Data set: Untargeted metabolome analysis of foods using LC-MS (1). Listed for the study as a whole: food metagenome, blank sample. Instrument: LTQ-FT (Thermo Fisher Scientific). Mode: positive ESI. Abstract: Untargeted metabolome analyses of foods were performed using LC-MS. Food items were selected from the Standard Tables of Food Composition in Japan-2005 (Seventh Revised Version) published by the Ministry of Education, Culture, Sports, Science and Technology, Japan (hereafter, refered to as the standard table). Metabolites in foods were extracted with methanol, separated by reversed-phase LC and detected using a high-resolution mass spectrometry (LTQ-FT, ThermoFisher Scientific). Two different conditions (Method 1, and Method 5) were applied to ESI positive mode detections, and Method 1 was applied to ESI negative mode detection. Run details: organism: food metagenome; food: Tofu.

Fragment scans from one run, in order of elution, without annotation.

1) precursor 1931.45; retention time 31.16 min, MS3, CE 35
BEGIN PEAKS
699.8860  44;
1679.0608  38;
1790.3899  101;
1823.0972  52;
1825.9602  36;
1843.3210  41;
1865.2942  999;
1873.0869  113;
1875.0493  336;
1877.9055  62;
1879.6267  118;
1881.6311  533;
1883.1130  38;
1884.1599  47;
1887.5637  41;
1890.1770  41;
1893.1877  96;
1897.1536  56;
1897.8853  120;
1898.5457  173;
1899.6072  38;
1900.9302  37;
1914.9495  298;
1925.6606  56;
1926.2859  368;
1927.9534  299;
1928.7378  140;
1929.6187  39
END PEAKS

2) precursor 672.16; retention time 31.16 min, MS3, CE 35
BEGIN PEAKS
214.7478  45;
354.5477  59;
377.7073  29;
396.2447  29;
456.7425  131;
465.3873  123;
466.1073  81;
498.9675  320;
520.7336  36;
548.1974  56;
556.4203  526;
557.1577  36;
565.0156  999;
566.0247  98;
576.4708  84;
578.0302  162;
606.1790  49;
611.3451  70;
615.0414  193;
640.6346  42;
655.1372  136;
663.3273  888;
663.9992  186
END PEAKS

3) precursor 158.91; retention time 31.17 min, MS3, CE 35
BEGIN PEAKS
96.8892  999;
113.0437  40;
114.8693  311;
118.0510  186
END PEAKS

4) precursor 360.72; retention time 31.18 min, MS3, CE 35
BEGIN PEAKS
198.8997  999;
227.0905  231;
314.3703  483;
316.2729  263;
342.1778  392
END PEAKS

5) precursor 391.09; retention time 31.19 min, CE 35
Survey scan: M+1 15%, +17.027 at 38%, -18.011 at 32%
BEGIN PEAKS
149.0343  999;
167.0439  251;
181.0055  195;
245.3107  43;
259.7734  78;
278.9706  617;
318.3825  25;
326.7574  25;
355.3872  42;
372.3705  212;
373.2796  78;
374.1739  62;
375.7773  77
END PEAKS

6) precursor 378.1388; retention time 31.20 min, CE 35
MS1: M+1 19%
BEGIN PEAKS
154.9891  24;
180.0507  95;
199.0066  659;
264.3142  55;
334.2834  22;
342.9233  39;
360.7045  999
END PEAKS

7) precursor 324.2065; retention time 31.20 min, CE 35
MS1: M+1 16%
BEGIN PEAKS
212.0448  32;
268.1626  999
END PEAKS

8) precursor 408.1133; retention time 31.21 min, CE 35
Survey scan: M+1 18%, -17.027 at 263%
BEGIN PEAKS
161.0286  29;
228.2669  126;
245.7931  83;
256.7966  39;
260.8834  72;
261.8470  88;
268.9284  29;
279.1030  999;
284.1601  103;
319.2167  29;
364.2906  81;
365.9665  87;
372.2471  62;
373.3956  38;
376.0716  29;
378.8621  63;
390.3078  159;
391.0610  87
END PEAKS

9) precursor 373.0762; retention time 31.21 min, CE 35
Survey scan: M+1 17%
BEGIN PEAKS
180.9879  999;
201.1213  24;
241.1746  30;
260.2443  36;
298.2217  23;
308.8090  89;
313.0996  20;
328.2487  43;
344.7488  34;
354.9722  294;
356.7887  40;
360.3012  101
END PEAKS

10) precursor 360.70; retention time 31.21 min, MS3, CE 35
BEGIN PEAKS
199.3511  426;
261.2951  285;
271.1453  883;
296.2998  999;
306.3619  865;
318.7566  391
END PEAKS

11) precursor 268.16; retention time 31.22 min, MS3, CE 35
BEGIN PEAKS
212.0119  999;
252.1650  90
END PEAKS

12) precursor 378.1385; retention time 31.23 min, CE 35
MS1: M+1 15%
BEGIN PEAKS
180.0650  85;
198.9880  567;
215.7922  63;
359.8773  75;
360.7148  999
END PEAKS

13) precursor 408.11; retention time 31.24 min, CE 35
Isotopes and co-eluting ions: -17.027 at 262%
BEGIN PEAKS
150.9359  25;
160.0527  28;
215.1191  21;
246.1093  46;
261.1723  96;
262.1289  98;
279.1228  999;
319.1855  22;
350.1236  21;
364.1434  43;
368.9563  27;
372.3046  22;
384.2844  42;
390.3484  62;
396.0981  114;
399.2132  84;
402.1021  123
END PEAKS

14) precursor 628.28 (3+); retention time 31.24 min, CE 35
BEGIN PEAKS
241.0669  62;
478.3467  56;
498.3329  53;
503.8870  108;
504.6044  54;
535.9523  46;
584.0645  333;
585.1749  77;
616.8275  75;
648.8373  52;
676.1814  42;
755.4206  49;
789.3694  58;
795.2776  71;
803.6032  53;
812.8688  43;
820.5146  70;
866.6832  43;
875.2003  999;
875.9995  213;
884.3262  157;
885.0744  130;
1791.1051  55;
1841.7142  168;
1843.1166  328;
1861.0997  201;
1867.2714  49;
1868.9186  248
END PEAKS

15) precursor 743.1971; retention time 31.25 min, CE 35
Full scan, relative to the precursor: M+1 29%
BEGIN PEAKS
346.1467  202;
359.3314  144;
383.1212  999;
480.5020  33;
523.2531  152;
526.2737  65;
540.4684  78;
581.3243  195;
652.6983  185;
659.4677  456;
660.5990  130;
661.8635  539;
682.3231  46;
684.6610  282;
688.6418  85;
714.2154  37;
720.0980  70;
722.7807  170;
723.9663  136;
725.0143  721;
727.3179  49;
728.5740  42;
729.5182  229;
730.9542  330;
734.7236  88
END PEAKS

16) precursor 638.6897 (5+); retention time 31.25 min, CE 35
BEGIN PEAKS
535.8147  54;
701.4313  66;
705.0198  361;
712.9981  56;
734.2590  327;
826.8237  61;
876.0192  69;
1769.4324  89;
1830.9850  107;
1894.8215  315;
1924.0077  159;
1925.1971  347;
1930.1161  67;
1931.1742  383;
1936.6674  89;
1942.0272  696;
1959.1962  557;
1960.8801  916;
1965.5035  77;
1973.4392  66;
1976.9169  543;
1982.5328  999;
1983.6686  215;
1988.6091  91;
1992.9719  54;
1996.2657  85;
1997.4093  163;
1999.1390  469
END PEAKS

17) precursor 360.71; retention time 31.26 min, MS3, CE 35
BEGIN PEAKS
185.0843  316;
247.0875  322;
342.2235  999
END PEAKS

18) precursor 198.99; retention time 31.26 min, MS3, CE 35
BEGIN PEAKS
122.8976  23;
155.0503  999
END PEAKS

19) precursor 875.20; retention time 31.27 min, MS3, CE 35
BEGIN PEAKS
352.3957  82;
452.8546  106;
582.2021  247;
584.8674  153;
633.5034  375;
689.4379  108;
695.2835  396;
697.6524  999;
698.7402  96;
699.3689  84;
739.4184  67;
794.4367  343;
811.2930  403;
819.3757  480;
822.4249  125;
854.5724  111;
858.2057  376;
861.4214  426;
866.6293  388
END PEAKS

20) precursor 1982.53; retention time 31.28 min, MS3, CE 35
BEGIN PEAKS
1832.7451  58;
1870.3423  56;
1879.1621  24;
1904.8982  999;
1910.2273  25;
1926.7935  23;
1927.7410  280;
1930.2278  69;
1940.2649  38;
1950.5837  177;
1956.9419  129;
1958.5984  23;
1967.4409  361;
1973.6191  38;
1974.6150  22;
1975.4934  58;
1977.3616  21
END PEAKS

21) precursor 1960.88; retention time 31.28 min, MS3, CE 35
BEGIN PEAKS
1744.1628  122;
1805.6060  54;
1825.0193  76;
1833.6150  34;
1857.3320  404;
1860.3743  29;
1898.7556  70;
1906.6736  79;
1909.3906  51;
1914.2595  211;
1916.0271  74;
1920.7737  999;
1924.7751  28;
1930.1882  263;
1932.1016  589;
1935.2715  67;
1938.5347  327;
1941.4116  262;
1943.0818  37;
1944.1782  49;
1952.2334  27;
1952.8955  53;
1953.8123  170;
1955.2959  26
END PEAKS

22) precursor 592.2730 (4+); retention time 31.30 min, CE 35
BEGIN PEAKS
531.9702  167;
559.3362  214;
560.0838  541;
564.6712  148;
584.0452  280;
619.7263  168;
626.0815  163;
664.6748  243;
665.5403  184;
671.3771  621;
672.1983  170;
703.3787  150;
709.0218  214;
735.3010  149;
745.4495  329;
746.5082  295;
752.2267  148;
1895.1531  549;
1899.2468  321;
1909.3772  365;
1921.2727  176;
1966.4080  149;
1972.4078  306;
1977.2550  502;
1981.0836  231;
1981.8054  999;
1986.3236  310;
1988.4056  309
END PEAKS

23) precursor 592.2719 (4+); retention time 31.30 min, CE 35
BEGIN PEAKS
527.8096  106;
532.0834  156;
555.6122  153;
559.3130  159;
560.0128  384;
625.4680  154;
665.3267  114;
671.3826  468;
703.2900  90;
709.0342  99;
709.6457  99;
745.3558  174;
746.0923  93;
752.2402  128;
1864.5140  183;
1922.9309  211;
1924.6173  126;
1945.4406  360;
1973.7592  142;
1979.4447  549;
1980.4626  174;
1982.9968  140;
1984.3478  441;
1986.7321  616;
1990.8928  999;
1992.3925  106;
1993.3088  191;
1997.1106  588
END PEAKS

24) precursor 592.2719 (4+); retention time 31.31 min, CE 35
BEGIN PEAKS
503.8298  314;
527.7593  138;
532.0353  273;
559.7426  607;
564.0994  230;
583.7219  153;
625.5971  376;
664.5898  210;
665.5793  546;
671.4288  999;
703.3549  139;
709.0433  449;
739.8414  164;
740.6962  145;
745.5469  460;
746.2330  206;
751.9797  418;
783.4081  135;
937.5886  134;
1895.3956  960;
1943.4685  212;
1952.5392  154;
1969.0043  307;
1987.3079  340;
1988.0641  640;
1991.4208  351;
1997.2511  168;
1999.8578  299
END PEAKS

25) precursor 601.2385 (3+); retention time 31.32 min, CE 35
BEGIN PEAKS
467.5165  252;
498.5080  281;
558.8165  156;
561.7715  207;
583.5298  241;
584.1914  170;
586.5132  202;
589.7279  999;
590.3665  250;
591.8864  502;
592.5178  612;
620.4137  182;
647.6190  316;
699.7819  185;
712.0085  164;
738.3082  176;
742.1122  181;
746.8876  329;
747.8848  426;
755.3686  302;
771.3920  163;
793.5057  214;
828.0814  743;
828.9922  177;
835.2615  334;
836.2856  262;
842.1262  791;
933.5634  186
END PEAKS

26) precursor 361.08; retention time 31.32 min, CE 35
BEGIN PEAKS
151.0453  35;
189.1111  78;
213.2492  27;
230.1060  38;
242.0420  40;
279.7348  33;
285.2692  24;
297.1804  34;
300.2571  36;
302.1173  39;
315.0135  40;
321.7279  25;
325.1069  88;
333.3630  43;
343.1512  999;
343.8964  50
END PEAKS

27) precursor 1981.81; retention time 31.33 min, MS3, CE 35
BEGIN PEAKS
1679.8303  237;
1833.6345  42;
1852.0837  430;
1853.7371  93;
1871.9907  174;
1880.2273  45;
1895.5461  39;
1908.8267  34;
1917.0701  94;
1918.9695  62;
1920.6050  897;
1922.6616  128;
1931.2742  61;
1932.1047  385;
1938.4854  97;
1941.5359  255;
1965.7588  999;
1967.5527  143;
1968.2371  38;
1971.5127  49;
1974.5564  216
END PEAKS

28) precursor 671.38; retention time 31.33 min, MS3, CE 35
BEGIN PEAKS
292.2919  81;
301.2860  122;
345.2366  155;
401.2378  283;
420.1772  198;
421.2188  92;
429.1414  361;
450.0088  170;
476.1290  813;
476.8668  210;
497.4714  310;
505.2313  64;
509.5464  160;
510.2538  64;
519.8170  137;
535.7054  327;
543.7022  622;
557.5386  999;
558.3085  141;
621.4630  814;
626.7697  389;
628.2059  236;
632.7672  488;
650.4971  446;
653.3217  58;
659.4793  567;
664.4559  159
END PEAKS

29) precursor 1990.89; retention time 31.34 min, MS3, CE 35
BEGIN PEAKS
1846.2256  80;
1859.5361  76;
1880.3821  28;
1924.3562  27;
1931.0613  42;
1944.0408  27;
1948.8457  31;
1950.3889  912;
1952.1423  68;
1952.8313  999;
1956.9792  122;
1960.0671  203;
1967.9436  144;
1970.1455  87;
1975.2058  43
END PEAKS

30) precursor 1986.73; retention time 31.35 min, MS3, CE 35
BEGIN PEAKS
1748.1611  42;
1809.6321  97;
1818.4458  110;
1868.9817  78;
1871.2961  64;
1873.5415  64;
1875.7239  30;
1894.7898  486;
1902.1326  72;
1907.7844  194;
1914.5571  35;
1915.8735  70;
1921.5774  29;
1929.2053  51;
1933.6475  42;
1937.2002  26;
1939.3877  329;
1940.8250  134;
1942.6338  52;
1951.1575  309;
1952.5234  73;
1954.5691  41;
1955.3352  999;
1962.0500  59;
1964.3665  129;
1965.2466  127;
1969.9941  283;
1973.0691  866
END PEAKS
